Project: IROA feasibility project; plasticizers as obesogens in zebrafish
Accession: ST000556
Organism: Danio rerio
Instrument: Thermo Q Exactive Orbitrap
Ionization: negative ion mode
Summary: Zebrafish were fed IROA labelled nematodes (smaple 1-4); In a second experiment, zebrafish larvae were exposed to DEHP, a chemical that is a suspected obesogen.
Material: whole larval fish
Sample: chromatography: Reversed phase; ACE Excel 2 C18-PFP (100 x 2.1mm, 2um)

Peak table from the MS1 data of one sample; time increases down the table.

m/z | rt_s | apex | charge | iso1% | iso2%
114.936 | 441 | 4.9e4 | - | - | -
149.046 | 441 | 2.5e4 | - | - | -
136.863 | 441 | 1.2e5 | - | - | -
180.923 | 441 | 3.6e4 | - | - | -
176.960 | 441 | 3.5e4 | - | - | -
241.084 | 442 | 4.4e4 | - | - | -
232.915 | 442 | 2.7e4 | - | - | -
223.798 | 442 | 2.2e4 | - | - | -
125.900 | 442 | 6.8e4 | - | - | -
164.047 | 442 | 5.8e4 | - | - | -
116.934 | 442 | 2.7e4 | - | - | -
182.921 | 442 | 2.7e4 | - | - | -
123.902 | 442 | 1.0e5 | - | - | -
154.062 | 443 | 3.1e4 | - | - | -
82.029 | 443 | 3.1e4 | - | - | -
211.062 | 443 | 2.5e4 | - | - | -
92.025 | 443 | 1.0e5 | - | - | -
92.007 | 443 | 7.6e4 | - | - | -
90.009 | 443 | 2.9e4 | - | - | -
98.036 | 443 | 2.4e4 | - | - | -
89.010 | 443 | 2.4e4 | - | - | -
296.100 | 444 | 1.5e5 | 1 | 15 | -
611.160 | 444 | 1.2e5 | 1 | 31 | -
430.059 | 444 | 1.2e5 | 1 | 13 | -
352.043 | 444 | 1.1e5 | 1 | 19 | 33
330.061 | 444 | 1.1e5 | 1 | 20 | 33
235.071 | 444 | 1.1e5 | - | - | -
234.063 | 444 | 7.9e4 | - | - | -
395.095 | 444 | 6.1e4 | 1 | 20 | -
386.095 | 444 | 4.9e4 | - | - | -
392.062 | 444 | 3.8e4 | - | - | -
357.081 | 444 | 3.3e4 | - | - | -
679.143 | 444 | 2.7e4 | - | - | -
207.039 | 444 | 2.1e4 | - | - | -
406.061 | 444 | 1.1e5 | 1 | 17 | -
408.076 | 444 | 8.1e4 | 1 | 22 | -
492.029 | 444 | 4.7e4 | - | - | -
121.041 | 444 | 4.3e4 | - | - | -
294.611 | 444 | 3.4e4 | - | - | -
191.057 | 444 | 2.3e4 | - | - | -
392.095 | 444 | 2.2e4 | - | - | -
206.068 | 444 | 2.2e4 | - | - | -
178.037 | 444 | 2.1e4 | - | - | -
202.992 | 444 | 2.1e4 | - | - | -
414.014 | 444 | 2.1e4 | - | - | -
673.129 | 444 | 2.0e4 | - | - | -
222.063 | 444 | 1.9e4 | - | - | -
89.075 | 444 | 2.6e4 | - | - | -
154.974 | 444 | 2.0e4 | - | - | -
199.062 | 446 | 3.0e4 | - | - | -
180.923 | 446 | 2.6e4 | - | - | -
178.948 | 446 | 5.7e4 | - | - | -
164.957 | 447 | 7.2e4 | - | - | -
232.915 | 448 | 2.7e4 | - | - | -
263.113 | 448 | 2.4e4 | - | - | -
372.902 | 448 | 2.0e4 | - | - | -
310.930 | 449 | 5.6e4 | - | - | -
217.108 | 449 | 3.3e4 | - | - | -
226.928 | 449 | 2.4e4 | - | - | -
88.966 | 449 | 1.9e4 | - | - | -
180.973 | 449 | 1.6e5 | 1 | 4 | -
221.093 | 449 | 5.6e4 | 1 | 16 | -
383.155 | 449 | 2.2e4 | - | - | -
231.932 | 450 | 2.2e4 | - | - | -
190.928 | 450 | 1.3e5 | - | - | -
203.092 | 450 | 2.2e4 | - | - | -
304.914 | 451 | 6.4e4 | - | - | -
166.924 | 452 | 5.4e4 | - | - | -
146.939 | 452 | 1.1e5 | - | - | -
214.082 | 452 | 1.2e5 | - | - | -
231.087 | 452 | 7.4e4 | - | - | -
208.061 | 452 | 4.6e4 | - | - | -
225.038 | 452 | 3.5e4 | - | - | -
169.051 | 453 | 5.6e4 | - | - | -
234.096 | 453 | 2.1e4 | - | - | -
242.114 | 453 | 4.4e4 | - | - | -
378.919 | 453 | 2.7e4 | - | - | -
118.041 | 453 | 2.3e4 | - | - | -
136.051 | 453 | 1.2e5 | - | - | -
112.051 | 453 | 1.9e4 | - | - | -
203.056 | 454 | 2.3e4 | - | - | -
324.059 | 454 | 2.7e4 | - | - | -
234.062 | 454 | 1.4e5 | 1 | 10 | -
293.075 | 454 | 1.1e5 | - | - | -
92.007 | 455 | 6.7e4 | - | - | -
172.097 | 455 | 5.3e4 | - | - | -
360.055 | 455 | 3.1e4 | 1 | 23 | -
158.979 | 455 | 9.3e4 | - | - | -
104.954 | 455 | 5.5e4 | - | - | -
222.077 | 455 | 3.3e4 | - | - | -
114.990 | 455 | 3.1e4 | - | - | -
162.839 | 455 | 2.7e4 | - | - | -
131.071 | 455 | 4.5e4 | - | - | -
89.010 | 455 | 2.0e4 | - | - | -
245.103 | 456 | 8.8e4 | 1 | 13 | -
263.113 | 456 | 3.8e4 | - | - | -
160.842 | 456 | 2.9e4 | - | - | -
316.946 | 457 | 2.4e4 | - | - | -
275.149 | 457 | 2.1e4 | - | - | -
175.959 | 457 | 8.6e4 | - | - | -
129.976 | 457 | 3.6e4 | - | - | -
91.030 | 457 | 2.4e4 | - | - | -
215.092 | 457 | 3.2e4 | - | - | -
248.960 | 458 | 7.1e4 | - | - | -
197.963 | 458 | 2.6e4 | - | - | -
342.076 | 458 | 8.0e4 | - | - | -
187.061 | 458 | 5.6e4 | - | - | -
119.947 | 458 | 3.6e4 | - | - | -
404.047 | 458 | 2.6e4 | - | - | -
146.966 | 458 | 2.0e4 | - | - | -
97.004 | 458 | 6.3e4 | - | - | -
291.079 | 458 | 3.7e4 | - | - | -
132.057 | 458 | 2.9e4 | - | - | -
121.052 | 458 | 2.8e4 | - | - | -
112.999 | 459 | 9.9e4 | - | - | -
140.047 | 459 | 9.0e4 | - | - | -
127.051 | 459 | 8.5e4 | - | - | -
124.051 | 459 | 7.8e4 | - | - | -
148.051 | 459 | 7.1e4 | - | - | -
126.031 | 459 | 6.0e4 | - | - | -
231.087 | 459 | 4.6e4 | - | - | -
243.087 | 459 | 4.6e4 | - | - | -
503.175 | 459 | 2.8e4 | - | - | -
157.051 | 459 | 2.7e4 | - | - | -
228.082 | 459 | 2.6e4 | - | - | -
161.082 | 459 | 2.2e4 | - | - | -
181.073 | 459 | 2.0e4 | - | - | -
214.445 | 459 | 9.2e4 | - | - | -
273.098 | 459 | 7.6e4 | - | - | -
213.789 | 459 | 6.6e4 | - | - | -
206.408 | 459 | 5.5e4 | - | - | -
666.283 | 459 | 4.7e4 | 1 | 49 | -
205.789 | 459 | 3.7e4 | - | - | -
672.301 | 459 | 3.5e4 | - | - | -
273.083 | 459 | 3.4e4 | - | - | -
131.036 | 459 | 3.0e4 | - | - | -
497.160 | 459 | 2.9e4 | 1 | 52 | -
213.799 | 459 | 2.6e4 | - | - | -
161.046 | 459 | 2.4e4 | - | - | -
352.031 | 459 | 2.0e4 | - | - | -
442.206 | 459 | 1.3e5 | - | - | -
242.078 | 459 | 1.2e5 | - | - | -
132.995 | 459 | 1.1e5 | - | - | -
252.106 | 459 | 1.0e5 | 1 | 23 | -
259.119 | 459 | 9.4e4 | - | - | -
181.014 | 459 | 8.8e4 | - | - | -
252.093 | 459 | 7.7e4 | - | - | -
133.014 | 459 | 6.4e4 | - | - | -
512.196 | 459 | 4.6e4 | - | - | -
412.203 | 459 | 4.2e4 | - | - | -
169.126 | 459 | 3.8e4 | - | - | -
673.303 | 459 | 3.0e4 | - | - | -
504.178 | 459 | 2.6e4 | - | - | -
326.060 | 459 | 2.3e4 | - | - | -
241.072 | 459 | 2.2e4 | - | - | -
742.293 | 459 | 2.2e4 | - | - | -
434.184 | 459 | 2.2e4 | - | - | -
199.062 | 459 | 2.1e4 | - | - | -
449.220 | 459 | 2.1e4 | - | - | -
911.405 | 459 | 2.1e4 | - | - | -
189.042 | 459 | 2.1e4 | - | - | -
690.271 | 459 | 2.0e4 | - | - | -
418.209 | 459 | 1.2e5 | 1 | 25 | -
116.050 | 459 | 1.0e5 | - | - | -
674.299 | 459 | 8.5e4 | 1 | 26 | -
511.198 | 459 | 8.4e4 | - | - | -
440.191 | 459 | 6.2e4 | 1 | 35 | -
427.239 | 459 | 6.2e4 | - | - | -
76.030 | 459 | 5.5e4 | - | - | -
410.191 | 459 | 5.5e4 | - | - | -
94.980 | 459 | 4.5e4 | - | - | -
185.082 | 459 | 3.5e4 | - | - | -
170.057 | 459 | 3.3e4 | - | - | -
318.079 | 459 | 3.0e4 | - | - | -
228.099 | 459 | 3.0e4 | - | - | -
75.030 | 459 | 2.9e4 | - | - | -
150.067 | 459 | 2.9e4 | - | - | -
131.998 | 459 | 2.9e4 | - | - | -
411.194 | 459 | 2.7e4 | - | - | -
467.201 | 459 | 2.6e4 | - | - | -
293.114 | 459 | 2.6e4 | - | - | -
258.108 | 459 | 2.4e4 | - | - | -
222.097 | 459 | 2.2e4 | - | - | -
124.077 | 459 | 1.5e5 | - | - | -
212.112 | 459 | 1.3e5 | - | - | -
505.180 | 459 | 1.2e5 | 1 | 29 | -
312.095 | 459 | 7.1e4 | - | - | -
271.070 | 459 | 7.1e4 | - | - | -
680.317 | 459 | 6.3e4 | 1 | 41 | 101
688.339 | 459 | 6.3e4 | - | - | -
430.244 | 459 | 5.4e4 | 1 | 37 | -
244.074 | 459 | 4.0e4 | - | - | -
152.100 | 459 | 3.8e4 | - | - | -
117.019 | 459 | 3.4e4 | - | - | -
259.082 | 459 | 3.3e4 | - | - | -
287.114 | 459 | 2.7e4 | - | - | -
304.077 | 459 | 2.5e4 | - | - | -
289.128 | 459 | 2.2e4 | - | - | -
233.103 | 459 | 2.1e4 | - | - | -
368.059 | 459 | 1.9e4 | - | - | -
513.198 | 460 | 1.5e5 | - | - | -
459.258 | 460 | 1.2e5 | - | - | -
92.007 | 460 | 9.2e4 | - | - | -
519.216 | 460 | 8.5e4 | - | - | -
326.096 | 460 | 6.8e4 | - | - | -
334.079 | 460 | 5.1e4 | - | - | -
310.107 | 460 | 4.7e4 | - | - | -
236.102 | 460 | 4.4e4 | - | - | -
288.121 | 460 | 4.0e4 | - | - | -
230.114 | 460 | 4.0e4 | - | - | -
271.142 | 460 | 3.6e4 | - | - | -
210.973 | 460 | 3.5e4 | - | - | -
388.068 | 460 | 3.1e4 | - | - | -
217.072 | 460 | 3.0e4 | - | - | -
432.173 | 460 | 2.9e4 | - | - | -
166.023 | 460 | 2.5e4 | - | - | -
249.093 | 460 | 2.2e4 | - | - | -
162.112 | 460 | 1.9e4 | - | - | -
344.183 | 460 | 9.6e4 | 1 | 11 | -
481.239 | 460 | 5.2e4 | - | - | -
473.221 | 460 | 4.8e4 | - | - | -
175.062 | 460 | 3.4e4 | - | - | -
343.074 | 460 | 3.2e4 | - | - | -
229.071 | 460 | 3.0e4 | - | - | -
244.130 | 460 | 3.0e4 | - | - | -
215.001 | 460 | 2.9e4 | - | - | -
144.992 | 460 | 1.9e4 | - | - | -
166.062 | 460 | 4.9e4 | - | - | -
312.116 | 460 | 4.3e4 | - | - | -
302.089 | 460 | 3.2e4 | - | - | -
189.077 | 460 | 3.0e4 | - | - | -
116.025 | 460 | 2.8e4 | - | - | -
123.056 | 460 | 2.7e4 | - | - | -
138.067 | 460 | 2.6e4 | - | - | -
107.044 | 460 | 2.3e4 | - | - | -
518.213 | 460 | 2.1e4 | - | - | -
148.954 | 460 | 2.0e4 | - | - | -
299.097 | 460 | 8.1e4 | - | - | -
134.036 | 460 | 6.6e4 | - | - | -
107.036 | 460 | 5.0e4 | - | - | -
163.063 | 460 | 4.7e4 | - | - | -
120.057 | 460 | 4.2e4 | - | - | -
360.049 | 460 | 3.7e4 | - | - | -
334.047 | 460 | 3.0e4 | - | - | -
340.066 | 460 | 2.6e4 | - | - | -
193.073 | 460 | 2.5e4 | - | - | -
581.185 | 460 | 2.3e4 | - | - | -
509.186 | 460 | 2.2e4 | - | - | -
350.093 | 461 | 1.6e5 | - | - | -
412.064 | 461 | 5.8e4 | - | - | -
89.024 | 461 | 4.6e4 | - | - | -
418.082 | 461 | 2.5e4 | - | - | -
89.075 | 461 | 2.2e4 | - | - | -
234.097 | 461 | 2.1e4 | - | - | -
245.103 | 461 | 1.3e5 | 1 | 13 | -
242.113 | 461 | 3.4e4 | - | - | -
232.980 | 461 | 1.9e4 | - | - | -
171.067 | 462 | 3.5e4 | - | - | -
92.007 | 462 | 6.7e4 | - | - | -
215.057 | 462 | 2.2e4 | - | - | -
218.946 | 462 | 8.4e4 | - | - | -
172.940 | 462 | 4.4e4 | - | - | -
127.040 | 463 | 4.8e4 | - | - | -
270.145 | 463 | 4.1e4 | - | - | -
262.128 | 463 | 3.4e4 | - | - | -
178.978 | 463 | 2.6e4 | - | - | -
215.093 | 463 | 2.0e4 | - | - | -
262.935 | 463 | 2.9e4 | - | - | -
198.936 | 464 | 9.5e4 | - | - | -
201.077 | 464 | 6.9e4 | 1 | 10 | -
153.076 | 464 | 2.0e4 | - | - | -
92.007 | 465 | 7.0e4 | - | - | -
95.025 | 467 | 4.5e4 | - | - | -
131.071 | 468 | 4.3e4 | - | - | -
240.928 | 468 | 3.6e4 | - | - | -
218.101 | 469 | 9.0e4 | 1 | 16 | -
324.117 | 469 | 2.5e4 | - | - | -
137.024 | 470 | 3.2e4 | - | - | -
203.056 | 470 | 3.1e4 | - | - | -
164.957 | 470 | 7.4e4 | - | - | -
201.077 | 470 | 6.8e4 | - | - | -
203.092 | 471 | 3.6e4 | - | - | -
181.048 | 472 | 4.9e4 | - | - | -
92.025 | 472 | 5.8e4 | - | - | -
521.213 | 472 | 3.2e4 | - | - | -
227.092 | 472 | 2.7e4 | - | - | -
158.082 | 472 | 5.7e4 | - | - | -
226.928 | 473 | 2.4e4 | - | - | -
372.902 | 473 | 2.3e4 | - | - | -
162.839 | 474 | 3.5e4 | - | - | -
92.025 | 474 | 5.7e4 | - | - | -
230.956 | 474 | 2.2e4 | - | - | -
169.051 | 474 | 5.5e4 | - | - | -
125.061 | 474 | 5.2e4 | - | - | -
160.842 | 474 | 3.7e4 | - | - | -
214.103 | 474 | 2.0e4 | - | - | -
170.871 | 474 | 1.9e4 | - | - | -
316.946 | 475 | 3.1e4 | - | - | -
137.024 | 476 | 1.1e5 | - | - | -
92.025 | 476 | 5.8e4 | - | - | -
260.125 | 476 | 1.2e5 | - | - | -
92.007 | 476 | 6.9e4 | - | - | -
188.994 | 476 | 2.8e4 | 2 | 24 | -
192.030 | 476 | 2.0e4 | - | - | -
127.077 | 477 | 8.9e4 | 1 | 8 | -
252.107 | 477 | 5.7e4 | 1 | 13 | -
171.066 | 477 | 5.6e4 | - | - | -
90.992 | 477 | 2.5e4 | - | - | -
239.054 | 477 | 2.2e4 | - | - | -
178.949 | 478 | 6.6e4 | - | - | -
213.077 | 479 | 2.0e4 | - | - | -
215.057 | 480 | 2.8e4 | - | - | -
92.025 | 481 | 5.8e4 | - | - | -
98.024 | 481 | 5.5e4 | - | - | -
195.066 | 481 | 2.0e4 | - | - | -
215.092 | 481 | 6.2e4 | 1 | 11 | -
289.129 | 482 | 2.8e4 | - | - | -
121.030 | 482 | 1.4e5 | - | - | -
233.006 | 482 | 3.2e4 | - | - | -
227.132 | 483 | 3.0e4 | 1 | 23 | -
102.949 | 483 | 2.0e4 | - | - | -
168.145 | 484 | 1.2e5 | 1 | 8 | -
90.992 | 484 | 2.5e4 | - | - | -
114.990 | 484 | 3.6e4 | - | - | -
317.161 | 484 | 2.0e4 | - | - | -
310.930 | 484 | 6.7e4 | - | - | -
139.076 | 484 | 2.2e4 | - | - | -
331.139 | 484 | 2.6e4 | - | - | -
257.103 | 484 | 2.0e4 | - | - | -
378.919 | 485 | 3.4e4 | - | - | -
243.087 | 485 | 2.5e4 | - | - | -
176.952 | 485 | 2.3e4 | - | - | -
158.082 | 486 | 1.3e5 | 1 | 10 | -
232.090 | 486 | 3.0e4 | - | - | -
219.893 | 486 | 2.5e4 | - | - | -
280.967 | 486 | 3.9e4 | - | - | -
348.953 | 486 | 2.6e4 | - | - | -
287.114 | 486 | 2.1e4 | - | - | -
92.007 | 487 | 8.1e4 | - | - | -
127.076 | 487 | 1.1e5 | 1 | 8 | -
171.066 | 487 | 8.7e4 | 1 | 8 | -
92.025 | 487 | 6.3e4 | - | - | -
72.992 | 487 | 5.4e4 | - | - | -
239.054 | 487 | 4.3e4 | - | - | -
264.108 | 487 | 5.0e4 | 1 | 21 | -
203.092 | 487 | 4.2e4 | - | - | -
416.048 | 487 | 2.1e4 | - | - | -
262.096 | 488 | 1.2e5 | - | - | -
217.095 | 488 | 1.1e5 | - | - | -
293.103 | 488 | 9.1e4 | - | - | -
284.079 | 488 | 9.0e4 | 1 | 16 | 25
348.058 | 488 | 7.7e4 | 1 | 29 | -
254.078 | 488 | 5.2e4 | - | - | -
181.126 | 488 | 4.9e4 | - | - | -
437.210 | 488 | 4.2e4 | 1 | 34 | -
475.229 | 488 | 4.1e4 | - | - | -
124.077 | 488 | 4.0e4 | - | - | -
264.094 | 488 | 3.9e4 | - | - | -
311.097 | 488 | 3.4e4 | - | - | -
467.211 | 488 | 3.3e4 | - | - | -
224.112 | 488 | 2.9e4 | - | - | -
116.050 | 488 | 2.2e4 | - | - | -
529.181 | 488 | 2.2e4 | - | - | -
305.161 | 488 | 2.2e4 | - | - | -
444.225 | 488 | 2.1e4 | - | - | -
322.107 | 488 | 1.9e4 | - | - | -
272.124 | 488 | 1.4e5 | - | - | -
362.095 | 488 | 1.3e5 | - | - | -
215.082 | 488 | 1.3e5 | 1 | 19 | -
354.076 | 488 | 6.0e4 | - | - | -
424.066 | 488 | 5.2e4 | - | - | -
119.947 | 488 | 4.1e4 | - | - | -
276.060 | 488 | 3.9e4 | - | - | -
452.243 | 488 | 3.6e4 | - | - | -
537.197 | 488 | 2.7e4 | - | - | -
226.473 | 488 | 2.2e4 | - | - | -
227.093 | 488 | 2.2e4 | - | - | -
303.144 | 488 | 2.1e4 | - | - | -
372.050 | 488 | 2.0e4 | - | - | -
92.928 | 488 | 2.0e4 | - | - | -
338.096 | 488 | 2.0e4 | - | - | -
255.087 | 488 | 7.2e4 | 1 | 14 | -
352.066 | 488 | 2.3e4 | - | - | -
355.075 | 488 | 2.1e4 | - | - | -
430.080 | 488 | 2.1e4 | - | - | -
92.025 | 488 | 5.2e4 | - | - | -
169.051 | 488 | 2.1e4 | - | - | -
112.989 | 489 | 6.2e4 | - | - | -
283.081 | 489 | 2.6e4 | - | - | -
185.027 | 489 | 7.4e4 | 1 | 10 | -
197.963 | 489 | 3.2e4 | - | - | -
213.963 | 490 | 4.6e4 | - | - | -
466.182 | 491 | 2.1e4 | 2 | 48 | -
254.114 | 491 | 1.2e5 | - | - | -
246.096 | 491 | 5.4e4 | 1 | 18 | -
331.139 | 491 | 2.5e4 | - | - | -
233.006 | 492 | 3.5e4 | - | - | -
92.025 | 492 | 5.0e4 | - | - | -
289.129 | 492 | 4.9e4 | 1 | 18 | -
185.082 | 492 | 4.9e4 | 1 | 10 | -
